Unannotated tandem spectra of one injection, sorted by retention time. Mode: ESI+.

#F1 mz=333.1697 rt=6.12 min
over 50%: m/z 253.212
10 to 50%: m/z 113.075; 166.088; 171.113; 218.876; 227.197; 243.982; 252.100; 254.213; 290.959; 313.196; 315.186; 324.848; 331.008

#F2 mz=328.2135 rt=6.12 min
over 50%: m/z 113.130; 117.052; 136.059; 137.135; 231.231; 248.258; 249.261
10 to 50%: m/z 232.232; 253.115; 269.831; 289.036; 303.727; 309.191; 310.303

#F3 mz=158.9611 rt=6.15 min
over 50%: m/z 82.073; 118.962; 142.136; 146.964
10 to 50%: m/z 98.066

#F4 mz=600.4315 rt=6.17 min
over 50%: m/z 227.198
10 to 50%: m/z 89.058; 133.084; 177.111; 227.041; 228.199; 228.235; 233.135; 381.192; 533.300; 538.219; 583.409; 584.410; 600.439

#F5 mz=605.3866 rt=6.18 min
over 50%: m/z 605.385
10 to 50%: m/z 293.228
up to 10%: m/z 91.052; 95.048; 190.124; 228.217; 281.175; 307.156; 312.046; 321.140; 329.202; 352.124; 443.923; 512.099

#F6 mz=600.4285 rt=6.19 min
over 50%: m/z 227.200; 584.430; 600.428
10 to 50%: m/z 133.089; 177.112; 213.167; 241.156; 304.906; 327.833; 477.350; 519.322; 542.040; 583.414; 584.400

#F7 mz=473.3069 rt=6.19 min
over 50%: m/z 473.307
10 to 50%: m/z 136.955; 170.072; 212.021; 393.321; 406.165; 409.030; 416.275; 419.176; 429.837; 452.132; 456.152; 471.253; 471.295

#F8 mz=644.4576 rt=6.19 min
over 50%: m/z 227.202; 644.461
10 to 50%: m/z 133.087; 159.077; 197.136; 213.187; 228.202; 340.203; 355.152; 445.256; 461.253; 470.310; 627.433; 628.432

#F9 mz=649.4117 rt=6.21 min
over 50%: m/z 649.410
10 to 50%: m/z 107.085; 228.200; 309.257
up to 10%: m/z 167.073; 224.106; 227.205; 267.885; 303.125; 335.201; 339.163; 355.200; 405.147; 545.659

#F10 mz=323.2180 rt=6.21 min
over 50%: m/z 323.216
10 to 50%: m/z 87.041; 123.041; 159.115; 221.152; 225.000; 233.150; 243.154; 266.057; 266.177; 281.175; 306.905; 307.222; 320.222

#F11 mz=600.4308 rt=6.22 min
over 50%: m/z 227.200; 583.410
10 to 50%: m/z 117.086; 179.107; 191.109; 197.027; 278.189; 356.438; 415.197; 477.220; 529.424; 546.320; 584.409; 600.428

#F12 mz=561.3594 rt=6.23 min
over 50%: m/z 561.362
10 to 50%: m/z 343.209; 377.194
up to 10%: m/z 211.143; 288.924; 294.237; 317.159; 343.007; 395.285; 417.221; 422.079; 441.316; 513.238; 559.385

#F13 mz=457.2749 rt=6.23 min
over 50%: m/z 457.278
10 to 50%: m/z 141.076; 217.112; 255.108; 311.183; 356.033; 379.204; 382.148; 393.319; 412.213; 417.322; 440.971; 455.206; 455.384

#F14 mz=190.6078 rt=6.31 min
over 50%: m/z 103.025; 130.086
10 to 50%: m/z 87.049; 148.093; 150.008; 179.099

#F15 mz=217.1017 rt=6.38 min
over 50%: m/z 111.116; 172.103; 188.025; 217.103
10 to 50%: m/z 138.067; 147.055; 150.067; 173.135; 176.027; 178.000; 185.967

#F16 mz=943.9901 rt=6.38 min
over 50%: m/z 943.992
10 to 50%: m/z 229.149; 283.098; 285.115; 330.209; 370.862; 437.238; 519.309; 615.072; 643.409; 705.268; 789.768; 886.320; 937.714

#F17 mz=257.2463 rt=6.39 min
over 50%: m/z 227.122; 257.243
10 to 50%: m/z 89.060; 101.057; 103.073; 109.097; 118.091; 173.156; 187.170; 200.114; 206.166; 215.049; 222.078; 225.886

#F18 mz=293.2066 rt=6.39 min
over 50%: m/z 293.209
10 to 50%: m/z 89.060; 150.859; 176.859; 181.119; 182.054; 184.139; 189.035; 202.093; 207.092; 229.170; 233.138; 247.104; 277.217

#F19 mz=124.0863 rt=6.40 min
over 50%: m/z 124.085
10 to 50%: m/z 95.056; 102.018

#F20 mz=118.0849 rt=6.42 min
over 50%: m/z 118.087
10 to 50%: m/z 75.041; 112.963

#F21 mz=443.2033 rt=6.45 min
over 50%: m/z 443.203
10 to 50%: m/z 123.116
up to 10%: m/z 195.118; 201.145; 206.983; 233.168; 262.122; 311.242; 335.213; 359.040; 363.311; 383.178; 412.984; 438.203

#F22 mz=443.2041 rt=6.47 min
over 50%: m/z 363.310; 443.198
10 to 50%: m/z 85.097; 90.066; 133.089; 142.937; 281.852; 285.105; 287.207; 312.296; 364.317; 391.303; 398.227; 424.324

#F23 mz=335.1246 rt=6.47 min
over 50%: m/z 319.282; 333.333; 335.121
10 to 50%: m/z 91.054; 143.097; 163.035; 184.133; 234.141; 235.067; 256.947; 274.106; 298.292; 313.185; 333.214

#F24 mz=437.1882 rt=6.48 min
over 50%: m/z 341.264; 421.223
10 to 50%: m/z 175.047; 233.980; 243.162; 258.280; 258.990; 272.155; 319.077; 331.227; 355.249; 358.242; 422.230; 437.188

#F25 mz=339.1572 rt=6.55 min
over 50%: m/z 339.156
10 to 50%: m/z 131.080; 134.070; 139.071; 139.109; 142.934; 144.941; 171.121; 172.119; 211.157; 245.245; 260.887; 262.276; 321.243

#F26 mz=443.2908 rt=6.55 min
over 50%: m/z 443.297
10 to 50%: m/z 171.114; 177.123; 193.052; 195.120; 228.211; 363.308; 364.311; 399.089; 419.127; 419.178; 433.687
up to 10%: m/z 243.120; 283.168

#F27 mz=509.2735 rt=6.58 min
over 50%: m/z 429.318
10 to 50%: m/z 430.321; 431.324
up to 10%: m/z 88.048; 135.075; 208.962; 269.140; 305.156; 339.090; 431.075; 431.397; 493.278; 495.377; 507.305

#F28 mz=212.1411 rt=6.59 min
over 50%: m/z 212.143
10 to 50%: m/z 129.049; 130.085; 141.045; 174.900
up to 10%: m/z 120.085; 125.094; 167.071; 167.953; 170.098

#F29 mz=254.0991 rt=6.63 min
over 50%: m/z 172.097; 254.100
10 to 50%: m/z 173.098; 174.088; 194.082; 209.148; 211.018; 213.916; 214.009; 252.265
up to 10%: m/z 184.795

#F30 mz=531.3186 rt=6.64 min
over 50%: m/z 113.132; 117.091; 133.086; 170.124; 228.136; 232.020; 254.096; 283.174; 301.131; 319.297; 353.240; 429.261; 451.355; 452.366

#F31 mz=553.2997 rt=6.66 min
over 50%: m/z 473.346; 551.356
10 to 50%: m/z 165.131; 184.949; 189.081; 219.117; 251.120; 286.080; 312.261; 396.009; 474.347; 475.351; 534.371; 537.012

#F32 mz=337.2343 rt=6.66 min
over 50%: m/z 337.230
10 to 50%: m/z 107.069; 172.095; 177.081; 184.887; 193.085; 233.059; 257.039; 277.143; 292.198; 301.214; 335.130
up to 10%: m/z 243.117; 270.894

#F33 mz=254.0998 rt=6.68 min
over 50%: m/z 172.098
10 to 50%: m/z 89.058; 135.115; 145.099; 173.098; 186.111; 209.191; 210.190; 211.117; 211.874; 223.205; 235.240; 238.121; 239.175

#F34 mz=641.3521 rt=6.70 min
over 50%: m/z 561.394
10 to 50%: m/z 133.084; 177.115; 194.092; 253.216; 302.129; 433.733; 539.419; 556.426; 562.398; 562.474; 563.409; 573.064; 639.413

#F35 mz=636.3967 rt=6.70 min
over 50%: m/z 539.405; 540.411; 556.438; 558.441; 634.446
10 to 50%: m/z 99.114; 122.053; 175.089; 177.106; 239.153; 283.165; 298.044; 301.269; 363.313

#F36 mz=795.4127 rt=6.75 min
over 50%: m/z 795.410
10 to 50%: m/z 251.981; 272.165; 359.205; 363.244; 365.204; 369.221; 385.829; 413.186; 675.453; 676.476; 694.475; 695.468; 715.511

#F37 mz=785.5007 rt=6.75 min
over 50%: m/z 133.087; 688.511; 688.573; 689.527
10 to 50%: m/z 177.112; 301.276; 325.228; 347.169; 381.270; 397.109; 413.194; 434.217; 781.530; 782.556

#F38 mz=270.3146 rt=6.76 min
over 50%: m/z 270.312
10 to 50%: m/z 102.065; 120.936; 137.128; 155.098; 172.095; 183.053; 209.134; 211.166; 213.123; 232.144; 244.203; 251.946; 254.140

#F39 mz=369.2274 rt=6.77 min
over 50%: m/z 107.071; 108.073
10 to 50%: m/z 85.099; 89.058; 101.059; 121.063; 178.125; 201.091; 305.076; 324.321; 325.329; 334.282; 336.259; 345.105

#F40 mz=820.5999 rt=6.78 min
over 50%: m/z 818.591; 820.600
10 to 50%: m/z 89.026; 89.060; 131.071; 161.120; 177.107; 413.200; 503.293; 583.313; 656.470; 738.542; 798.299; 817.431

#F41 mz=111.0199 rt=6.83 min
over 50%: m/z 79.021; 88.006; 88.022; 97.009; 98.016; 99.013; 106.012
10 to 50%: m/z 109.013

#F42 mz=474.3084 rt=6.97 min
over 50%: m/z 377.321; 378.325
10 to 50%: m/z 89.060; 132.988; 152.115; 177.115; 261.186; 323.228; 394.345; 410.137; 419.327; 432.178; 448.787; 471.181

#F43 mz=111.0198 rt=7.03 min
over 50%: m/z 87.919; 97.009; 100.013; 100.028
10 to 50%: m/z 79.017; 88.023; 101.011; 108.017; 108.926

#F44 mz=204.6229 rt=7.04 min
over 50%: m/z 131.001; 141.088; 148.096; 155.106; 164.119; 187.981; 193.116; 202.122
10 to 50%: m/z 130.083; 147.002
up to 10%: m/z 75.965

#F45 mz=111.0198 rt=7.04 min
over 50%: m/z 88.021; 101.035; 106.012
10 to 50%: m/z 100.022

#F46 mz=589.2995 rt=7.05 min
over 50%: m/z 589.295
10 to 50%: m/z 107.090; 254.098; 257.071; 257.094; 293.229; 370.326; 404.249; 485.346; 501.659; 509.372; 543.347; 586.251; 587.364

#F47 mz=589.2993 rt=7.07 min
over 50%: m/z 589.297
10 to 50%: m/z 133.098; 173.070; 235.055; 239.904; 275.873; 311.267; 313.755; 315.278; 335.322; 387.244; 469.345; 483.796; 527.368

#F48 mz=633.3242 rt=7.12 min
over 50%: m/z 633.323
10 to 50%: m/z 553.431
up to 10%: m/z 151.045; 177.112; 199.131; 265.162; 324.884; 339.253; 389.999; 441.296; 513.374; 515.383; 631.069; 631.508

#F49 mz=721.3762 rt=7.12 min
over 50%: m/z 721.376
10 to 50%: m/z 601.423; 620.447
up to 10%: m/z 272.926; 283.259; 292.844; 334.925; 368.992; 499.003; 577.799; 603.440; 621.527; 633.321; 712.784

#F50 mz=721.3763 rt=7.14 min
over 50%: m/z 721.376
10 to 50%: m/z 115.071; 265.104; 601.424
up to 10%: m/z 133.084; 163.063; 165.090; 184.069; 287.150; 421.197; 547.352; 623.442; 638.321; 683.701

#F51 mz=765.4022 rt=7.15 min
over 50%: m/z 765.403
10 to 50%: m/z 299.037; 640.870; 645.465; 665.473; 708.487; 762.619
up to 10%: m/z 125.101; 283.028; 633.339; 646.448; 663.479; 704.366; 745.424

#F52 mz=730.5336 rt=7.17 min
over 50%: m/z 255.230; 730.538
10 to 50%: m/z 89.061; 169.094; 222.900; 239.095; 251.038; 256.237; 257.977; 269.240; 566.067; 645.034; 693.063; 713.530

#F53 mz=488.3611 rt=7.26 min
over 50%: m/z 488.361
up to 10%: m/z 177.984; 193.831; 204.088; 214.140; 228.235; 231.121; 281.188; 307.080; 334.293; 351.255; 414.480; 443.132; 470.513

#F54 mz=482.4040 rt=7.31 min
over 50%: m/z 133.087; 165.819; 202.009; 203.118; 254.099; 393.903; 399.319; 465.225; 465.379; 466.386; 482.399
10 to 50%: m/z 123.085; 385.279; 403.235

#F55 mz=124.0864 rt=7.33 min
over 50%: m/z 124.086
up to 10%: m/z 123.037; 123.092; 124.040

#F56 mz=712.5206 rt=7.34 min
over 50%: m/z 281.245; 712.513
10 to 50%: m/z 117.093; 140.067; 140.088; 177.116; 183.139; 281.285; 282.253; 291.230; 325.781; 353.214; 466.352; 517.277

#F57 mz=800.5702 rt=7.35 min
over 50%: m/z 220.207; 281.247; 282.249; 800.565
10 to 50%: m/z 133.086; 213.184; 280.232; 397.189; 466.374; 471.238; 472.291; 573.003; 785.183; 785.556

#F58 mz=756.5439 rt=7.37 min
over 50%: m/z 281.250; 756.542
10 to 50%: m/z 80.944; 133.093; 151.155; 155.106; 177.109; 178.115; 282.246; 441.025; 492.342; 518.141; 739.514; 754.538

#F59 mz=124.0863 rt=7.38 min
over 50%: m/z 124.086
10 to 50%: m/z 105.953

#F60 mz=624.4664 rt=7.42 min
over 50%: m/z 281.246; 624.468
10 to 50%: m/z 282.249; 607.438; 608.443
up to 10%: m/z 89.058; 111.080; 121.100; 133.086; 213.181; 219.212; 237.225; 413.329; 609.443

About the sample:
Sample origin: Homo sapiens
MS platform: maXis
Time: week 0
Material: skin swab, Face
Method: C18 positive ESI, maXis Q-TOF
Treatment: personal products before study
Clinical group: healthy
Title: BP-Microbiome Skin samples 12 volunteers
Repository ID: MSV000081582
